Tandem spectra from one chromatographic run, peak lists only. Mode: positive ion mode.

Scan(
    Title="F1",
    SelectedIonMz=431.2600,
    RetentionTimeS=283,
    msms=[(161.095, 0.02), (167.072, 0.02), (175.065, 0.03), (211.129, 0.03), (227.130, 0.02), (249.191, 0.02), (259.121, 0.02), (334.096, 0.02), (387.164, 0.02), (413.276, 0.03), (425.729, 0.02), (429.209, 0.03), (429.285, 0.04), (431.260, 1.00)]
)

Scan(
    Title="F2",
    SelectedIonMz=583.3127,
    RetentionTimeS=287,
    msms=[(125.099, 0.08), (133.088, 0.05), (153.091, 0.04), (177.057, 0.05), (199.134, 0.07), (215.127, 0.07), (227.129, 0.04), (309.203, 0.04), (395.204, 0.07), (563.339, 0.05), (580.321, 0.11), (580.819, 0.05), (581.320, 0.15), (583.310, 1.00)]
)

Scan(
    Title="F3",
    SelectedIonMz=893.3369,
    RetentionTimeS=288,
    msms=[(137.058, 0.27), (145.029, 0.09), (161.059, 0.11), (177.054, 1.00), (178.058, 0.17), (201.052, 0.35), (316.288, 0.11), (355.117, 0.48), (356.119, 0.10), (769.301, 0.09), (888.956, 0.09), (889.440, 0.08), (891.452, 0.09), (891.542, 0.12)]
)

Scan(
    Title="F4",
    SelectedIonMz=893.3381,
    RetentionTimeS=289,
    msms=[(135.079, 0.05), (137.058, 0.15), (145.028, 0.12), (163.077, 0.05), (177.054, 1.00), (178.057, 0.14), (201.054, 0.14), (241.112, 0.07), (297.116, 0.09), (305.086, 0.07), (355.121, 0.19), (467.266, 0.05), (889.472, 0.08), (891.542, 0.10)]
)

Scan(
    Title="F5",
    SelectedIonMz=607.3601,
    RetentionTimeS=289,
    msms=[(149.101, 0.07), (155.107, 0.07), (171.139, 0.08), (197.154, 0.07), (199.131, 0.15), (215.128, 0.09), (239.113, 0.06), (542.339, 0.07), (604.356, 0.09), (605.333, 0.83), (605.395, 0.43), (605.795, 0.08), (605.838, 0.27), (607.366, 1.00)]
)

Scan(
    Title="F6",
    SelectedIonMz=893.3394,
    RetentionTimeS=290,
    msms=[(137.061, 0.20), (145.030, 0.12), (166.098, 0.07), (177.054, 1.00), (178.063, 0.12), (184.072, 0.10), (203.106, 0.06), (300.165, 0.07), (316.281, 0.10), (355.125, 0.12), (889.439, 0.11), (890.501, 0.11), (891.443, 0.09), (891.510, 0.18)]
)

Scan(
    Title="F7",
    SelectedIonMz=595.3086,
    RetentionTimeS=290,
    msms=[(89.059, 0.18), (165.089, 0.16), (171.141, 0.14), (172.146, 0.13), (199.131, 0.47), (215.124, 0.22), (227.132, 0.18), (291.164, 0.14), (323.268, 0.21), (335.220, 0.15), (592.326, 0.24), (592.351, 0.27), (593.331, 0.65), (595.312, 1.00)]
)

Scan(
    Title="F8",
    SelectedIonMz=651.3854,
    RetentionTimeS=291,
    msms=[(133.087, 0.12), (163.102, 0.07), (171.134, 0.16), (199.134, 0.13), (200.129, 0.09), (215.127, 0.26), (648.355, 0.13), (648.456, 0.09), (648.849, 0.10), (649.304, 0.08), (649.361, 0.81), (649.447, 0.09), (649.855, 0.44), (651.395, 1.00)]
)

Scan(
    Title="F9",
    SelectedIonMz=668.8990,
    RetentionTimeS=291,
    msms=[(171.135, 0.49), (199.132, 0.87), (215.123, 1.00), (259.153, 0.40), (316.293, 0.43), (333.201, 0.41), (335.220, 0.52), (361.194, 0.39), (665.374, 0.34), (665.439, 0.46), (666.362, 0.44), (666.930, 0.34), (667.342, 0.91), (667.399, 0.99)]
)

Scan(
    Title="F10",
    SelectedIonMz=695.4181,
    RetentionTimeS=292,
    msms=[(183.101, 0.14), (199.126, 0.35), (215.128, 0.24), (267.163, 0.13), (484.240, 0.12), (572.346, 0.12), (665.882, 0.12), (669.383, 0.13), (692.381, 0.29), (692.434, 0.25), (692.928, 0.15), (693.383, 1.00), (693.892, 0.42), (695.427, 0.75)]
)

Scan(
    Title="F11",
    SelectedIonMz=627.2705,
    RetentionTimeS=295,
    msms=[(111.045, 0.16), (133.082, 0.16), (199.134, 0.20), (239.150, 0.16), (337.242, 0.16), (487.203, 0.15), (609.308, 0.14), (624.032, 1.00), (624.318, 0.28), (624.367, 0.26), (625.035, 0.19), (625.324, 0.24), (625.362, 0.29), (627.266, 0.33)]
)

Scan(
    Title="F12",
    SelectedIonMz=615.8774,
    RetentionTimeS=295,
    msms=[(171.102, 0.40), (215.131, 0.55), (245.937, 0.71), (247.933, 0.56), (269.933, 0.43), (274.932, 0.40), (393.974, 0.40), (475.998, 0.48), (539.999, 0.51), (612.340, 0.67), (612.854, 0.46), (613.317, 0.68), (613.366, 1.00), (614.356, 0.52)]
)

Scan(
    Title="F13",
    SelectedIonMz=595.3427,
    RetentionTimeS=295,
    msms=[(123.042, 0.12), (133.085, 0.29), (177.109, 0.30), (212.139, 0.13), (215.128, 0.17), (323.258, 0.14), (351.220, 0.16), (494.309, 0.13), (592.363, 0.19), (592.425, 0.25), (592.839, 0.18), (593.270, 0.17), (593.327, 0.49), (595.348, 1.00)]
)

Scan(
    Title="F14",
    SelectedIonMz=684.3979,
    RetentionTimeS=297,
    msms=[(133.085, 0.52), (133.108, 0.18), (163.107, 0.16), (215.128, 0.53), (323.253, 0.19), (437.212, 0.24), (575.322, 0.16), (669.368, 0.17), (681.346, 1.00), (681.424, 0.22), (681.915, 0.22), (682.353, 0.38), (682.428, 0.34), (684.393, 0.78)]
)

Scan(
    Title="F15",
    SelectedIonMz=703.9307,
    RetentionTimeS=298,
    msms=[(133.085, 0.47), (135.120, 0.46), (139.075, 0.39), (185.076, 0.35), (215.123, 0.59), (239.162, 0.37), (375.214, 0.37), (399.236, 0.39), (627.353, 0.61), (684.454, 0.35), (700.409, 0.63), (701.409, 1.00), (701.461, 0.43), (702.391, 0.86)]
)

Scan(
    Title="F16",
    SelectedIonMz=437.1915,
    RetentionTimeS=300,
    msms=[(77.049, 0.03), (119.083, 0.04), (135.113, 0.04), (179.072, 0.04), (182.076, 0.03), (200.145, 0.04), (215.111, 0.03), (281.114, 0.04), (367.213, 0.04), (418.726, 0.03), (419.342, 0.05), (424.255, 0.04), (435.284, 0.17), (437.196, 1.00)]
)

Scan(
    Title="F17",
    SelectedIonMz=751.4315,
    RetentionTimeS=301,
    msms=[(89.059, 0.07), (107.087, 0.06), (133.081, 0.05), (157.100, 0.05), (191.104, 0.05), (321.244, 0.06), (437.193, 1.00), (438.198, 0.20), (635.399, 0.05), (735.390, 0.06), (747.434, 0.06), (748.466, 0.11), (749.426, 0.17), (751.434, 0.13)]
)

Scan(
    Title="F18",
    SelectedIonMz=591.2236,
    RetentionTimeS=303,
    msms=[(137.057, 0.94), (189.090, 0.31), (203.107, 0.27), (205.050, 0.16), (215.130, 0.17), (227.126, 0.24), (247.060, 1.00), (321.240, 0.18), (327.165, 0.19), (401.218, 0.16), (588.261, 0.21), (588.320, 0.24), (589.343, 0.52), (589.390, 0.60)]
)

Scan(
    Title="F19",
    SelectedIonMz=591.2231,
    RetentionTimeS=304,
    msms=[(89.057, 0.19), (137.060, 1.00), (138.065, 0.20), (177.094, 0.21), (189.093, 0.22), (202.105, 0.16), (203.107, 0.22), (205.048, 0.42), (207.068, 0.18), (247.059, 0.46), (321.234, 0.16), (327.162, 0.28), (575.390, 0.16), (589.362, 0.61)]
)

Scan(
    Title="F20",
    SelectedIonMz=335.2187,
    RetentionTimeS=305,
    msms=[(130.060, 0.04), (205.163, 0.03), (206.121, 0.02), (224.131, 0.02), (271.209, 0.03), (274.070, 0.03), (287.193, 0.04), (300.678, 0.03), (316.187, 0.03), (317.203, 0.02), (325.131, 0.03), (327.134, 0.03), (333.208, 0.05), (335.220, 1.00)]
)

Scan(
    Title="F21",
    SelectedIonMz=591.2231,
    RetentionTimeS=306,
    msms=[(137.058, 1.00), (199.129, 0.17), (203.108, 0.19), (215.130, 0.30), (245.139, 0.14), (247.060, 0.24), (327.154, 0.19), (583.352, 0.14), (587.845, 0.15), (588.371, 0.26), (588.810, 0.16), (589.329, 0.46), (589.414, 0.58), (591.216, 0.22)]
)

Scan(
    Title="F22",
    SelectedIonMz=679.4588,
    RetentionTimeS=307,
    msms=[(125.095, 0.05), (133.087, 0.10), (184.071, 0.07), (199.130, 0.10), (215.127, 0.12), (227.125, 0.06), (323.252, 0.06), (399.273, 0.06), (637.433, 0.05), (676.383, 0.18), (676.889, 0.13), (677.394, 0.19), (677.887, 0.07), (679.456, 1.00)]
)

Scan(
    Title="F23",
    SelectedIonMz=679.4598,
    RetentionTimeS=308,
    msms=[(89.058, 0.07), (184.070, 0.10), (199.133, 0.06), (215.123, 0.10), (335.221, 0.05), (349.192, 0.06), (522.835, 0.06), (664.374, 0.05), (675.881, 0.06), (676.390, 0.15), (677.289, 0.06), (677.365, 0.11), (677.444, 0.18), (679.458, 1.00)]
)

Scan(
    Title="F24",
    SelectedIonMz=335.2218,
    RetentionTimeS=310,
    msms=[(107.087, 0.58), (121.067, 0.79), (121.107, 0.67), (143.083, 0.60), (162.105, 0.58), (235.134, 0.60), (258.010, 0.58), (265.184, 0.58), (287.136, 0.56), (303.100, 0.86), (309.143, 0.81), (311.202, 0.70), (333.172, 0.72), (333.211, 1.00)]
)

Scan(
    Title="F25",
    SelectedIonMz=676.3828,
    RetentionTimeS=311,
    msms=[(133.084, 0.31), (187.130, 0.25), (189.103, 0.24), (199.131, 0.58), (215.128, 1.00), (335.213, 0.23), (353.273, 0.27), (363.214, 0.41), (663.383, 0.24), (673.387, 0.68), (673.883, 0.32), (674.392, 0.48), (674.880, 0.29), (676.378, 0.91)]
)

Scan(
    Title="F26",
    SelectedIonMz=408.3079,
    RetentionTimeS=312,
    msms=[(127.075, 0.14), (151.154, 0.11), (166.088, 0.10), (169.052, 0.11), (191.071, 0.11), (262.102, 0.11), (303.115, 0.18), (320.897, 0.14), (385.210, 0.10), (393.356, 0.12), (401.262, 0.10), (406.231, 0.11), (406.260, 0.17), (408.307, 1.00)]
)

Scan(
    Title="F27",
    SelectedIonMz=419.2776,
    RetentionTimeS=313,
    msms=[(109.099, 0.08), (121.099, 0.08), (145.097, 0.07), (147.115, 0.07), (163.117, 0.10), (184.061, 0.08), (201.061, 0.08), (217.198, 0.11), (236.988, 0.08), (239.148, 0.07), (308.123, 0.07), (363.676, 0.08), (417.262, 0.20), (419.272, 1.00)]
)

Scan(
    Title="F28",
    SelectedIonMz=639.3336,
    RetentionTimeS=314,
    msms=[(125.097, 0.17), (199.130, 0.20), (227.125, 0.15), (299.150, 0.18), (323.253, 0.17), (347.214, 0.18), (611.362, 0.15), (636.389, 0.35), (636.863, 0.25), (637.296, 0.16), (637.331, 0.23), (637.404, 0.43), (637.827, 0.16), (639.342, 1.00)]
)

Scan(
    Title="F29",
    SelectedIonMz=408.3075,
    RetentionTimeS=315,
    msms=[(99.080, 0.06), (125.094, 0.06), (163.148, 0.07), (165.071, 0.09), (167.070, 0.08), (201.147, 0.10), (215.109, 0.09), (215.133, 0.08), (306.131, 0.06), (316.187, 0.06), (389.315, 0.07), (391.340, 0.07), (406.362, 0.06), (408.308, 1.00)]
)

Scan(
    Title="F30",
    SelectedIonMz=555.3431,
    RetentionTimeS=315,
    msms=[(85.069, 0.06), (89.072, 0.08), (125.093, 0.07), (137.093, 0.07), (189.115, 0.06), (197.108, 0.05), (269.206, 0.08), (323.256, 0.08), (443.249, 0.06), (521.314, 0.07), (537.355, 0.06), (552.321, 0.13), (553.333, 0.41), (555.349, 1.00)]
)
